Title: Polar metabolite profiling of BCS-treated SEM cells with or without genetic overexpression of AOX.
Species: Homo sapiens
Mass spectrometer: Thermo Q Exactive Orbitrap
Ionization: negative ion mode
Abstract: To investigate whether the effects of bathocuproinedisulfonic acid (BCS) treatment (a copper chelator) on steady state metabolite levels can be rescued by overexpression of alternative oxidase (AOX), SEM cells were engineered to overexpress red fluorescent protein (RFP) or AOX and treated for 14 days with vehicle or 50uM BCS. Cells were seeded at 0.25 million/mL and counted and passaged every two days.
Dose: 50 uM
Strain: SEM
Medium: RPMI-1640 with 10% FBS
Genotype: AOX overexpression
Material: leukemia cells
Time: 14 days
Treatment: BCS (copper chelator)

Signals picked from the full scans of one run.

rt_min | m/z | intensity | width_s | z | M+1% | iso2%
5.25 | 185.969 | 4.3e6 | 94 | - | - | -
5.27 | 397.964 | 2.9e7 | 93 | - | - | -
5.27 | 395.020 | 1.0e7 | 16 | - | - | -
5.27 | 307.022 | 1.8e6 | 41 | - | - | -
5.28 | 138.020 | 3.1e7 | 44 | - | - | -
5.28 | 394.992 | 1.3e7 | 97 | - | - | -
5.28 | 203.995 | 5.5e6 | 94 | - | - | -
5.28 | 123.994 | 3.1e6 | 82 | - | - | -
5.28 | 232.993 | 3.0e6 | 39 | - | - | -
5.28 | 234.969 | 2.2e6 | 7 | - | - | -
5.28 | 200.013 | 2.0e6 | 29 | - | - | -
5.28 | 154.995 | 1.9e6 | 6 | - | - | -
5.28 | 214.995 | 1.5e6 | 7 | - | - | -
5.30 | 257.945 | 2.8e6 | 82 | - | - | -
5.30 | 226.008 | 3.8e6 | 86 | - | - | -
5.30 | 123.986 | 2.4e6 | 85 | - | - | -
5.30 | 189.992 | 2.1e6 | 6 | - | - | -
5.30 | 352.981 | 2.0e6 | 41 | - | - | -
5.30 | 278.983 | 1.9e6 | 9 | - | - | -
5.30 | 88.107 | 1.9e6 | 13 | - | - | -
5.32 | 394.924 | 1.1e7 | 7 | - | - | -
5.32 | 257.938 | 1.3e6 | 8 | - | - | -
5.33 | 204.979 | 5.3e6 | 98 | - | - | -
5.33 | 153.989 | 2.6e6 | 50 | - | - | -
5.33 | 134.007 | 2.5e6 | 23 | - | - | -
5.33 | 201.021 | 2.5e6 | 41 | - | - | -
5.33 | 188.984 | 1.7e6 | 15 | - | - | -
5.33 | 275.013 | 1.6e6 | 10 | - | - | -
5.33 | 78.905 | 1.4e6 | 53 | - | - | -
5.35 | 196.979 | 1.7e7 | 94 | - | - | -
5.35 | 171.988 | 6.8e6 | 91 | - | - | -
5.35 | 398.968 | 5.4e6 | 25 | - | - | -
5.35 | 171.015 | 3.8e6 | 39 | - | - | -
5.38 | 795.940 | 3.0e6 | 18 | - | - | -
5.40 | 309.985 | 5.1e6 | 83 | - | - | -
5.40 | 306.949 | 1.9e6 | 20 | - | - | -
5.40 | 394.965 | 2.3e9 | 94 | 1 | 17 | -
5.40 | 790.942 | 3.7e8 | 70 | - | - | -
5.40 | 153.997 | 1.7e8 | 92 | 1 | 7 | 5
5.40 | 231.990 | 2.1e7 | 92 | - | - | -
5.40 | 87.885 | 1.7e7 | 15 | - | - | -
5.40 | 154.985 | 9.0e6 | 108 | - | - | -
5.40 | 217.986 | 7.0e6 | 94 | - | - | -
5.40 | 230.982 | 7.0e6 | 4 | - | - | -
5.40 | 258.089 | 6.0e6 | 7 | - | - | -
5.40 | 98.743 | 4.9e6 | 88 | - | - | -
5.40 | 87.883 | 4.8e6 | 48 | - | - | -
5.40 | 262.988 | 3.4e6 | 45 | - | - | -
5.40 | 306.967 | 2.7e6 | 6 | - | - | -
5.40 | 307.004 | 2.4e6 | 16 | - | - | -
5.40 | 170.991 | 2.1e6 | 13 | - | - | -
5.40 | 140.990 | 1.7e6 | 20 | - | - | -
5.40 | 228.008 | 1.3e6 | 12 | - | - | -
5.40 | 229.998 | 1.3e6 | 6 | - | - | -
5.42 | 395.948 | 5.3e6 | 10 | - | - | -
5.42 | 257.867 | 3.7e6 | 6 | - | - | -
5.42 | 258.018 | 2.7e6 | 76 | - | - | -
5.42 | 395.914 | 2.0e6 | 91 | - | - | -
5.42 | 791.945 | 1.3e8 | 70 | 1 | 65 | 19
5.42 | 275.979 | 4.5e7 | 97 | - | - | -
5.42 | 276.988 | 1.4e7 | 81 | - | - | -
5.42 | 87.996 | 5.5e6 | 10 | - | - | -
5.42 | 395.169 | 4.7e6 | 6 | - | - | -
5.42 | 395.941 | 2.2e6 | 7 | - | - | -
5.42 | 235.977 | 2.2e6 | 13 | - | - | -
5.42 | 88.107 | 2.1e6 | 9 | - | - | -
5.42 | 154.995 | 1.7e6 | 10 | - | - | -
5.44 | 257.959 | 7.9e6 | 67 | - | - | -
5.44 | 258.099 | 2.0e6 | 7 | - | - | -
5.45 | 306.985 | 3.6e8 | 94 | - | - | -
5.45 | 396.961 | 1.9e8 | 93 | - | - | -
5.45 | 308.981 | 3.3e7 | 88 | - | - | -
5.45 | 260.992 | 2.8e7 | 88 | - | - | -
5.45 | 394.938 | 1.7e7 | 91 | - | - | -
5.45 | 308.990 | 4.8e6 | 78 | - | - | -
5.45 | 321.985 | 3.9e6 | 39 | - | - | -
5.45 | 228.978 | 3.6e6 | 82 | - | - | -
5.45 | 205.974 | 1.3e6 | 10 | - | - | -
5.47 | 394.896 | 4.2e6 | 6 | - | - | -
5.47 | 257.871 | 5.4e6 | 8 | - | - | -
5.47 | 106.996 | 2.9e6 | 26 | - | - | -
5.47 | 174.002 | 2.3e6 | 25 | - | - | -
5.47 | 232.986 | 2.2e6 | 7 | - | - | -
5.47 | 112.987 | 1.6e6 | 6 | - | - | -
5.47 | 202.987 | 1.5e6 | 12 | - | - | -
5.47 | 184.961 | 1.5e6 | 10 | - | - | -
5.49 | 395.926 | 1.9e6 | 67 | - | - | -
5.50 | 398.958 | 4.8e6 | 71 | 1 | 18 | -
5.50 | 258.095 | 4.4e6 | 6 | - | - | -
5.50 | 212.984 | 2.3e6 | 22 | - | - | -
5.50 | 124.987 | 1.8e6 | 6 | - | - | -
5.50 | 212.018 | 1.6e6 | 12 | - | - | -
5.50 | 257.938 | 1.4e6 | 4 | - | - | -
5.52 | 244.974 | 5.6e6 | 94 | - | - | -
5.52 | 257.864 | 1.8e6 | 6 | - | - | -
5.52 | 110.991 | 2.8e7 | 7 | 1 | 8 | -
5.52 | 174.984 | 9.1e6 | 88 | - | - | -
5.52 | 395.172 | 4.1e6 | 5 | - | - | -
5.52 | 189.992 | 2.1e6 | 9 | - | - | -
5.52 | 200.013 | 1.5e6 | 6 | - | - | -
5.52 | 352.981 | 1.3e6 | 7 | - | - | -
5.55 | 258.090 | 4.9e6 | 5 | - | - | -
5.55 | 123.999 | 3.5e6 | 12 | - | - | -
5.55 | 394.752 | 2.7e6 | 4 | - | - | -
5.57 | 395.007 | 3.7e6 | 4 | - | - | -
5.57 | 228.013 | 2.2e7 | 12 | 1 | 12 | 3
5.57 | 198.014 | 4.4e6 | 10 | - | - | -
5.57 | 277.009 | 1.3e6 | 72 | - | - | -
5.59 | 395.036 | 1.3e6 | 6 | - | - | -
5.60 | 272.002 | 6.1e6 | 16 | - | - | -
5.60 | 812.923 | 1.3e6 | 18 | - | - | -
5.62 | 269.039 | 3.0e6 | 22 | 1 | 15 | -
5.62 | 181.992 | 1.2e7 | 19 | - | - | -
5.62 | 138.002 | 5.9e6 | 19 | - | - | -
5.62 | 80.965 | 2.2e6 | 19 | - | - | -
5.62 | 183.000 | 1.4e6 | 16 | - | - | -
5.64 | 130.087 | 5.2e6 | 13 | - | - | -
5.64 | 137.105 | 2.9e6 | 13 | - | - | -
5.64 | 380.986 | 1.8e6 | 21 | - | - | -
5.66 | 283.264 | 1.5e6 | 147 | - | - | -
5.67 | 167.005 | 7.6e6 | 27 | - | - | -
5.67 | 367.007 | 2.1e6 | 31 | - | - | -
5.69 | 89.024 | 1.3e7 | 19 | 1 | 3 | -
5.69 | 94.981 | 2.4e6 | 33 | - | - | -
5.69 | 759.974 | 2.0e6 | 39 | - | - | -
5.69 | 123.015 | 1.9e6 | 27 | - | - | -
5.72 | 351.012 | 3.1e6 | 66 | - | - | -
5.72 | 255.233 | 2.4e6 | 151 | - | - | -
5.77 | 219.175 | 2.2e6 | 58 | - | - | -
5.77 | 91.022 | 1.8e6 | 25 | - | - | -
5.89 | 758.971 | 5.8e6 | 40 | - | - | -
5.89 | 142.999 | 1.3e6 | 6 | - | - | -
5.94 | 111.009 | 2.6e6 | 9 | - | - | -
6.01 | 364.990 | 4.3e6 | 60 | 1 | 16 | -
6.02 | 391.033 | 3.8e6 | 22 | - | - | -
6.02 | 112.988 | 2.5e6 | 4 | - | - | -
6.04 | 111.009 | 3.2e6 | 21 | - | - | -
6.04 | 137.105 | 2.4e6 | 13 | - | - | -
6.06 | 129.019 | 1.4e7 | 30 | 1 | 5 | -
6.06 | 99.009 | 3.4e6 | 25 | - | - | -
6.06 | 190.036 | 2.3e6 | 27 | - | - | -
6.06 | 85.029 | 1.6e6 | 16 | - | - | -
6.08 | 537.009 | 1.7e6 | 30 | 1 | 26 | 8
6.09 | 173.009 | 6.7e6 | 25 | - | - | -
6.09 | 347.026 | 1.5e6 | 18 | 1 | 16 | -
6.09 | 145.014 | 1.4e6 | 22 | - | - | -
6.11 | 142.999 | 4.1e6 | 24 | - | - | -
6.11 | 555.021 | 3.4e6 | 41 | - | - | -
6.11 | 112.988 | 2.5e6 | 12 | - | - | -
6.16 | 233.030 | 4.1e6 | 41 | 1 | 11 | -
6.16 | 245.015 | 2.7e6 | 73 | - | - | -
6.24 | 89.024 | 8.8e6 | 24 | - | - | -
6.34 | 363.996 | 4.4e6 | 71 | - | - | -
6.39 | 362.993 | 2.9e7 | 71 | - | - | -
6.39 | 275.013 | 2.6e7 | 72 | 1 | 13 | -
6.39 | 335.017 | 2.0e7 | 72 | 1 | 15 | 8
6.39 | 99.009 | 1.8e6 | 9 | - | - | -
6.41 | 726.996 | 6.2e6 | 43 | 1 | 34 | -
6.56 | 99.009 | 1.4e6 | 17 | - | - | -
6.56 | 553.003 | 1.3e6 | 33 | - | - | -
6.74 | 168.012 | 2.4e6 | 35 | - | - | -
6.76 | 394.966 | 7.5e7 | 3 | 1 | 18 | 11
6.76 | 306.985 | 7.4e6 | 3 | 1 | 14 | 8
6.76 | 257.981 | 7.3e6 | 3 | 1 | 15 | 16
6.84 | 99.009 | 1.3e6 | 18 | - | - | -
6.97 | 394.965 | 7.0e7 | 3 | 1 | 17 | 9
6.97 | 257.981 | 7.0e6 | 3 | 1 | 13 | 15
6.97 | 306.985 | 6.5e6 | 3 | 1 | 11 | 8
6.97 | 790.942 | 3.0e6 | 6 | - | - | -
7.02 | 142.999 | 1.7e6 | 23 | - | - | -
7.07 | 128.035 | 2.4e7 | 11 | 1 | 5 | -
7.07 | 146.046 | 2.3e6 | 9 | 1 | 6 | -
7.07 | 123.999 | 1.3e6 | 6 | - | - | -
7.09 | 364.991 | 1.2e8 | 9 | 1 | 17 | 8
7.10 | 321.001 | 2.9e6 | 9 | 1 | 14 | 8
7.10 | 165.996 | 2.4e6 | 9 | - | - | -
7.12 | 274.000 | 6.3e6 | 7 | 1 | 15 | 9
7.12 | 230.010 | 2.0e6 | 6 | 1 | 11 | -
7.12 | 99.009 | 1.4e6 | 6 | - | - | -
7.17 | 391.033 | 9.0e6 | 9 | 1 | 13 | 3
7.17 | 390.036 | 2.3e6 | 9 | - | - | -
7.17 | 116.072 | 1.5e6 | 12 | 1 | 6 | -
7.17 | 94.980 | 1.4e6 | 6 | - | - | -
7.19 | 383.047 | 6.5e6 | 7 | 1 | 14 | 3
7.20 | 191.020 | 2.8e7 | 10 | 1 | 6 | 1
7.20 | 129.019 | 1.8e7 | 13 | 1 | 5 | 1
7.22 | 394.965 | 3.6e7 | 3 | 1 | 18 | 10
7.22 | 257.981 | 8.1e6 | 3 | 1 | 13 | 11
7.22 | 306.985 | 3.6e6 | 3 | 1 | 13 | 8
7.22 | 333.019 | 5.1e6 | 10 | - | - | -
7.22 | 168.012 | 4.2e6 | 80 | - | - | -
7.22 | 289.029 | 2.4e6 | 10 | - | - | -
7.22 | 242.028 | 1.7e6 | 9 | 1 | 14 | 5
7.22 | 152.989 | 1.6e6 | 6 | - | - | -
7.22 | 122.085 | 1.3e6 | 12 | - | - | -
7.27 | 89.024 | 1.5e6 | 32 | - | - | -
7.27 | 157.123 | 1.3e6 | 157 | 1 | 12 | -
7.32 | 257.981 | 3.1e6 | 4 | 1 | 13 | 12
7.35 | 114.056 | 5.8e6 | 13 | - | - | -
7.35 | 261.061 | 3.6e6 | 18 | 1 | 11 | -
